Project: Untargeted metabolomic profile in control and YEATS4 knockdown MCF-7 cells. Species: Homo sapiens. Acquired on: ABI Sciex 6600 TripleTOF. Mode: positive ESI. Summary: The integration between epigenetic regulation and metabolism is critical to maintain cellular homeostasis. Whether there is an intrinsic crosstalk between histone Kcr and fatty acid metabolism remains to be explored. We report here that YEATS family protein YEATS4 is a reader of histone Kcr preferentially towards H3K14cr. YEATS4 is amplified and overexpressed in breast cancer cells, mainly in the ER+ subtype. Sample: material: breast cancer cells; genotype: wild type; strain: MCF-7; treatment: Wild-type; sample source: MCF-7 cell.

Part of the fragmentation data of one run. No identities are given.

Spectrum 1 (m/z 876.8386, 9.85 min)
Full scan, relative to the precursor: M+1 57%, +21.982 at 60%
160.0940 <798> 190.9028 <798> 197.8998 <798>
209.0245 <798> 222.2536 <798> 576.5309 <1597>
577.5505 <10000> 579.5686 <2395> 603.5629 <3992>
605.5775 <1597>

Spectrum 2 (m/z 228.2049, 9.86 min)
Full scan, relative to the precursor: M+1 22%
55.0541 <2333> 67.0564 <10000> 69.0715 <3733>
81.0743 <3733> 83.0885 <1400> 93.0730 <1400>
95.0877 <9399> 105.0810 <1400> 109.1050 <1866>
123.1233 <1400>

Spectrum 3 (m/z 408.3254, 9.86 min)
52.0686 <5000> 81.0224 <7500> 135.0869 <5000>
137.0853 <5000> 149.0307 <7500> 180.1101 <10000>
207.0542 <5000> 208.1091 <5000> 250.1894 <7500>
253.1368 <10000>

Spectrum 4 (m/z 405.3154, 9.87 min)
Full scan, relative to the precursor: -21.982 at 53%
43.9330 <7500> 71.0879 <5000> 79.0747 <5000>
97.0298 <5000> 120.0827 <5000> 149.0307 <10000>
225.7662 <5000> 230.8413 <5000> 305.0815 <5000>
320.2868 <5000>

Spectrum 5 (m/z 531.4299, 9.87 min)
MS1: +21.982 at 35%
57.0744 <1245> 71.0867 <2710> 73.0300 <933>
85.1054 <2089> 97.1004 <933> 99.1160 <933>
105.0003 <10000> 111.1254 <1245> 123.0126 <1245>
345.2239 <1555>

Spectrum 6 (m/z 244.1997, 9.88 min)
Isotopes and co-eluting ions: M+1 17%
43.0185 <3999> 57.0713 <6001> 67.0553 <3999>
69.0726 <7998> 77.0397 <3999> 81.0705 <10000>
83.0860 <6001> 84.0521 <3999> 97.1060 <6001>
181.0885 <6001>

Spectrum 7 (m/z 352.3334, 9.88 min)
41.0397 <6664> 43.0544 <10000> 69.0726 <6664>
74.0617 <6664> 81.0756 <10000> 95.0877 <10000>
97.0617 <6664> 102.0959 <6664> 109.1109 <6664>
243.0566 <10000>

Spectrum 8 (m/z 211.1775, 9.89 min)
41.0172 <3334> 42.0324 <3334> 62.8949 <6668>
81.0705 <6668> 97.0437 <6668> 123.0953 <6668>
135.0722 <6668> 136.0720 <6668> 193.1776 <10000>
194.0850 <6668>

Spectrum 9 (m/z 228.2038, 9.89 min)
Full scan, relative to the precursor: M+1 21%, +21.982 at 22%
55.0552 <5654> 67.0541 <9292> 69.0715 <5654>
79.0573 <2827> 81.0718 <9292> 83.0860 <4243>
95.0905 <10000> 97.1046 <4243> 109.1021 <4243>
133.1080 <2827>

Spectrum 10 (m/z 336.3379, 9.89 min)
52.0737 <5000> 54.0525 <5000> 89.0659 <5000>
95.0905 <5000> 97.1032 <10000> 101.0634 <5000>
107.0712 <5000> 109.1095 <5000> 118.9305 <5000>
157.0572 <10000>

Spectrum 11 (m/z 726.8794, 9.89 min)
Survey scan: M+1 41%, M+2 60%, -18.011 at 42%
178.7886 <1321> 180.9543 <1321> 181.1774 <1321>
187.7913 <1321> 191.2331 <1321> 197.0013 <1321>
432.1225 <2642> 448.9172 <2642> 630.8789 <5283>
726.8810 <10000>

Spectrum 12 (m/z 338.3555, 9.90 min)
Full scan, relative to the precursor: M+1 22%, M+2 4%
57.0702 <5615> 69.0715 <9268> 71.0879 <4058>
81.0718 <4480> 83.0860 <7549> 95.0891 <4363>
97.1032 <10000> 109.1021 <4080> 111.1195 <3938>
149.1355 <3066>
